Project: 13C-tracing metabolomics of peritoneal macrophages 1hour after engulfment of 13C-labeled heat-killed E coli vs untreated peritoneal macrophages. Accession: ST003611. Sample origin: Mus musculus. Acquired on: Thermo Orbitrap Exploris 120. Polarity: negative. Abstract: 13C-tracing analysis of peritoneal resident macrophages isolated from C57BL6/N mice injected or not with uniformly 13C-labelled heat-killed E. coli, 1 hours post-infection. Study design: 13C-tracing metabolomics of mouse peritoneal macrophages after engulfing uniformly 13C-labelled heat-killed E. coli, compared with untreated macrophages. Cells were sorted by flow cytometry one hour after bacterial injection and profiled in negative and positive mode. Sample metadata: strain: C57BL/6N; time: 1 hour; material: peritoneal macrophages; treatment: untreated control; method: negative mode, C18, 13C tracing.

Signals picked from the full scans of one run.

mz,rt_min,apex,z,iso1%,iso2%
484.277,2.35,1.4e5,-,-,-
810.529,2.35,8.1e5,-,-,-
812.545,2.35,7.5e5,-,-,-
835.533,2.35,7.1e5,-,-,-
611.384,2.35,5.3e5,-,-,-
248.582,2.35,4.2e5,-,-,-
589.336,2.35,4.1e5,-,-,-
599.508,2.35,2.8e5,-,-,-
344.175,2.35,2.3e5,-,-,-
270.216,2.35,1.6e5,-,-,-
299.186,2.35,1.5e5,-,-,-
701.532,2.36,9.5e5,1,29,-
469.282,2.36,6.7e5,-,-,-
441.358,2.36,3.3e5,-,-,-
472.258,2.36,3.0e5,-,-,-
725.532,2.36,2.8e5,-,-,-
673.501,2.36,2.2e5,-,-,-
752.559,2.36,1.6e5,-,-,-
773.533,2.36,1.4e5,-,-,-
389.345,2.36,1.3e5,-,-,-
342.178,2.36,4.8e5,-,-,-
689.496,2.36,4.4e5,-,-,-
745.559,2.36,4.2e5,-,-,-
769.502,2.36,3.8e5,-,-,-
313.275,2.36,3.5e5,-,-,-
481.302,2.36,2.3e5,-,-,-
789.526,2.36,1.7e5,-,-,-
757.503,2.36,1.7e5,-,-,-
368.193,2.36,1.6e5,-,-,-
758.498,2.36,1.5e5,-,-,-
487.346,2.36,1.5e5,-,-,-
680.550,2.36,1.1e5,-,-,-
426.188,2.37,4.8e5,-,-,-
243.087,2.37,2.9e5,-,-,-
330.292,2.37,2.9e5,-,-,-
777.564,2.37,1.3e5,-,-,-
433.336,2.37,2.8e5,-,-,-
93.021,2.37,2.3e5,-,-,-
66.010,2.37,2.1e5,-,-,-
579.357,2.37,1.5e5,-,-,-
367.285,2.37,6.7e5,-,-,-
801.538,2.37,3.8e5,-,-,-
767.521,2.37,1.5e5,-,-,-
733.551,2.37,1.3e5,-,-,-
314.168,2.37,1.2e5,-,-,-
159.030,2.37,1.1e5,-,-,-
871.550,2.38,7.0e5,1,64,-
768.555,2.38,4.1e5,-,-,-
295.228,2.38,3.0e5,-,-,-
95.280,2.38,2.3e5,-,-,-
88.391,2.38,2.3e5,-,-,-
126.905,2.38,1.3e5,-,-,-
718.482,2.38,1.3e5,-,-,-
723.498,2.38,1.1e5,-,-,-
715.512,2.38,5.6e5,-,-,-
672.498,2.38,4.1e5,-,-,-
717.527,2.38,2.3e5,-,-,-
79.957,2.38,2.0e5,-,-,-
185.075,2.38,1.8e5,-,-,-
563.249,2.38,1.8e5,-,-,-
843.595,2.38,1.4e5,-,-,-
784.516,2.38,1.4e5,-,-,-
571.513,2.38,1.3e5,-,-,-
378.294,2.38,1.2e5,-,-,-
98.171,2.39,2.2e5,-,-,-
331.176,2.39,1.5e5,-,-,-
547.422,2.39,2.1e5,-,-,-
122.976,2.39,2.1e5,-,-,-
719.486,2.39,2.0e5,-,-,-
238.092,2.39,1.9e5,-,-,-
160.038,2.39,1.6e5,-,-,-
72.993,2.39,1.4e5,-,-,-
342.173,2.40,3.0e5,-,-,-
690.499,2.40,2.0e5,-,-,-
473.367,2.40,1.8e5,-,-,-
569.329,2.40,1.5e5,-,-,-
307.200,2.40,1.3e5,-,-,-
166.994,2.40,8.0e5,-,-,-
281.173,2.40,2.6e5,-,-,-
538.378,2.40,2.3e5,-,-,-
295.158,2.40,2.3e5,-,-,-
736.528,2.40,1.6e5,-,-,-
751.632,2.40,1.3e5,-,-,-
673.563,2.41,5.0e5,1,62,-
607.443,2.41,3.5e5,-,-,-
753.639,2.41,2.6e5,-,-,-
786.508,2.41,2.3e5,-,-,-
715.492,2.41,2.0e5,-,-,-
175.061,2.41,1.7e5,-,-,-
745.503,2.41,9.4e5,-,-,-
361.187,2.41,5.9e5,-,-,-
301.166,2.41,5.8e5,-,-,-
337.143,2.41,2.1e5,-,-,-
329.161,2.41,1.8e5,-,-,-
409.262,2.41,1.3e5,-,-,-
847.549,2.41,3.3e5,1,46,-
337.234,2.41,1.2e5,-,-,-
832.607,2.41,1.0e5,-,-,-
698.513,2.42,5.0e5,-,-,-
425.328,2.42,4.9e5,-,-,-
333.220,2.42,2.4e5,-,-,-
126.936,2.42,2.3e5,-,-,-
169.087,2.42,2.1e5,-,-,-
225.113,2.42,1.2e5,-,-,-
145.051,2.42,4.5e5,-,-,-
371.317,2.42,4.2e5,-,-,-
627.539,2.42,3.1e5,-,-,-
909.551,2.42,2.9e5,-,-,-
271.119,2.42,2.2e5,-,-,-
71.014,2.42,1.9e5,-,-,-
807.503,2.42,1.7e5,-,-,-
390.295,2.42,1.6e5,-,-,-
864.576,2.42,1.5e5,-,-,-
603.448,2.42,1.4e5,-,-,-
185.046,2.42,1.2e5,-,-,-
397.333,2.43,1.7e5,-,-,-
285.135,2.43,1.4e5,-,-,-
427.306,2.43,1.1e5,-,-,-
401.141,2.43,1.8e5,-,-,-
289.129,2.43,1.4e5,-,-,-
393.296,2.43,1.2e5,-,-,-
343.178,2.43,1.1e5,-,-,-
128.933,2.43,1.0e5,-,-,-
730.539,2.44,1.6e5,-,-,-
763.594,2.44,1.3e5,-,-,-
483.369,2.44,1.1e5,-,-,-
777.538,2.44,4.1e5,-,-,-
242.176,2.44,2.3e5,-,-,-
674.485,2.44,1.9e5,-,-,-
315.181,2.44,1.6e5,-,-,-
381.301,2.44,1.5e5,-,-,-
299.186,2.44,1.4e5,-,-,-
431.320,2.44,1.1e5,-,-,-
601.524,2.45,4.6e5,-,-,-
85.725,2.45,2.6e5,-,-,-
311.259,2.45,1.9e5,-,-,-
487.268,2.45,1.8e5,-,-,-
229.072,2.45,1.8e5,-,-,-
331.140,2.45,1.7e5,-,-,-
160.038,2.45,1.5e5,-,-,-
752.558,2.45,1.4e5,-,-,-
269.249,2.45,2.1e5,-,-,-
231.087,2.45,2.0e5,-,-,-
307.205,2.45,1.3e5,-,-,-
299.202,2.46,6.1e5,-,-,-
291.200,2.46,3.7e5,-,-,-
629.497,2.46,3.3e5,-,-,-
325.275,2.46,2.8e5,-,-,-
599.508,2.46,2.5e5,-,-,-
287.114,2.46,2.5e5,-,-,-
389.273,2.46,2.0e5,-,-,-
577.433,2.46,1.6e5,-,-,-
187.134,2.46,1.5e5,-,-,-
451.343,2.46,1.0e5,-,-,-
613.560,2.46,5.2e5,-,-,-
555.482,2.46,4.1e5,1,32,-
842.591,2.46,2.6e5,-,-,-
201.113,2.46,2.3e5,-,-,-
769.558,2.46,2.3e5,-,-,-
762.538,2.46,1.4e5,-,-,-
183.012,2.46,1.2e5,-,-,-
155.035,2.46,1.1e5,-,-,-
534.354,2.46,3.6e5,-,-,-
873.565,2.46,2.3e5,-,-,-
323.169,2.46,2.0e5,-,-,-
259.082,2.46,1.9e5,-,-,-
383.280,2.46,1.9e5,-,-,-
469.354,2.46,1.9e5,-,-,-
279.164,2.46,1.8e5,-,-,-
764.545,2.46,1.7e5,-,-,-
299.223,2.46,1.2e5,-,-,-
762.507,2.47,3.7e5,1,48,-
268.068,2.47,2.6e5,-,-,-
243.160,2.47,1.9e5,-,-,-
720.498,2.47,3.5e5,1,54,-
327.191,2.47,2.8e5,-,-,-
614.563,2.47,2.7e5,-,-,-
251.096,2.47,2.3e5,-,-,-
389.340,2.47,2.3e5,-,-,-
868.607,2.47,2.2e5,-,-,-
729.563,2.47,2.1e5,-,-,-
788.525,2.47,1.7e5,-,-,-
201.958,2.47,1.6e5,-,-,-
211.134,2.47,1.2e5,-,-,-
313.129,2.47,1.1e5,-,-,-
299.149,2.48,3.5e5,-,-,-
487.346,2.48,2.0e5,-,-,-
539.326,2.48,1.8e5,-,-,-
633.459,2.48,1.8e5,-,-,-
443.259,2.48,1.7e5,-,-,-
789.508,2.48,1.7e5,-,-,-
378.294,2.48,1.7e5,-,-,-
538.377,2.48,1.6e5,-,-,-
571.349,2.48,1.5e5,-,-,-
421.298,2.48,1.4e5,-,-,-
203.056,2.48,1.2e5,-,-,-
227.202,2.48,9.6e5,-,-,-
83.025,2.48,5.9e5,-,-,-
557.497,2.48,3.6e5,-,-,-
345.155,2.48,1.5e5,-,-,-
